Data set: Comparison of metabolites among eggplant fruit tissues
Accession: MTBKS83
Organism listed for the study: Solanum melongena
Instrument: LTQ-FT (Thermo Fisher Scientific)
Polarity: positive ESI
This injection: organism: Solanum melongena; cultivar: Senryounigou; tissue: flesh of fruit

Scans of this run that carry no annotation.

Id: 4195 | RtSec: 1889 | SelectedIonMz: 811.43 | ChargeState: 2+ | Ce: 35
# mz,I(rel) [%]
666.16,18
667.09,4
680.07,50
681.10,14
722.61,20
728.17,4
736.65,100
737.57,22
788.19,17
793.29,7
794.21,6
994.58,5
1065.53,9
1066.56,5
1164.56,19
1165.62,10
1221.62,9
1222.65,5
//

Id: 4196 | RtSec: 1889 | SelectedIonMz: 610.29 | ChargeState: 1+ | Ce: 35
# mz,I(rel) [%]
195.11,18
236.30,8
365.22,13
366.22,4
368.26,9
396.65,10
397.27,98
398.27,24
399.37,4
413.29,3
436.25,13
437.29,5
448.30,100
449.29,25
450.35,3
577.32,24
578.39,10
592.46,3
//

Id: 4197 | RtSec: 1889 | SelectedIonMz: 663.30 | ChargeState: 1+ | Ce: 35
# mz,I(rel) [%]
271.26,2
273.35,2
281.19,12
291.30,31
309.15,3
329.44,2
417.30,4
435.30,35
453.16,100
464.57,2
469.21,2
471.06,86
471.91,2
609.65,2
644.06,3
645.21,10
646.83,2
//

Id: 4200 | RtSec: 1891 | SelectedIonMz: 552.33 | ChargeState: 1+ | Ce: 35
# mz,I(rel) [%]
184.10,100
324.36,13
325.34,3
434.30,13
516.29,18
518.34,41
534.29,58
535.31,5
//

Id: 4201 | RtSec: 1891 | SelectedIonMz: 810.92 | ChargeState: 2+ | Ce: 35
# mz,I(rel) [%]
665.81,10
666.55,12
680.07,64
681.07,16
722.74,15
727.92,7
736.63,100
737.59,24
788.14,18
789.10,5
793.64,9
1065.53,10
1066.59,5
1164.56,22
1165.59,13
1166.64,5
1221.64,9
1222.68,6
//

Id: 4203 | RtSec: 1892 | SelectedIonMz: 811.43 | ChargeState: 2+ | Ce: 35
# mz,I(rel) [%]
665.91,15
666.51,8
680.09,91
681.04,22
722.74,25
727.76,10
736.42,100
737.13,87
738.10,7
787.87,15
788.63,21
793.15,15
994.51,8
1065.55,13
1066.64,8
1164.57,28
1165.51,20
1221.61,15
//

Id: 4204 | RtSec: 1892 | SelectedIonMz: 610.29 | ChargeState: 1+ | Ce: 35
# mz,I(rel) [%]
195.11,17
236.23,8
348.29,3
365.17,12
366.26,4
368.15,13
395.41,3
397.20,100
398.27,27
434.31,3
436.22,12
448.27,97
449.29,25
450.36,5
577.38,25
578.33,6
591.34,4
592.34,3
//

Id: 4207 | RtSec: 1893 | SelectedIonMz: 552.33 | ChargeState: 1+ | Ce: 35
# mz,I(rel) [%]
184.08,100
324.29,4
434.29,12
498.39,3
516.31,18
518.32,37
534.31,62
535.37,3
//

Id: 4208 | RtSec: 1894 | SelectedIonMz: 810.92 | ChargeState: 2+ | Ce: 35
# mz,I(rel) [%]
666.09,20
666.98,5
680.10,62
681.10,11
722.64,19
727.73,5
736.63,100
737.63,21
788.19,20
793.36,9
794.29,4
994.55,5
1065.54,10
1066.55,4
1164.55,23
1165.58,14
1221.61,9
1222.58,6
//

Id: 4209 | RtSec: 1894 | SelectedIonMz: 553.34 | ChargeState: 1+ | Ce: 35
# mz,I(rel) [%]
184.03,100
185.21,6
324.27,4
434.30,14
435.39,3
498.36,2
516.30,22
517.72,14
518.39,24
519.36,10
534.27,58
535.33,14
//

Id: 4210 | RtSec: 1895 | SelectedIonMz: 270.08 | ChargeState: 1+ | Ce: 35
# mz,I(rel) [%]
107.09,10
118.13,5
136.10,3
137.06,3
163.06,3
213.14,27
214.24,5
237.14,31
238.14,6
239.18,2
241.17,7
253.08,6
254.16,100
255.22,15
//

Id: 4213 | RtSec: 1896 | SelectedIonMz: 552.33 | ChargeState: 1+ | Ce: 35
# mz,I(rel) [%]
184.19,100
324.33,8
434.31,14
516.41,15
518.41,42
534.27,55
//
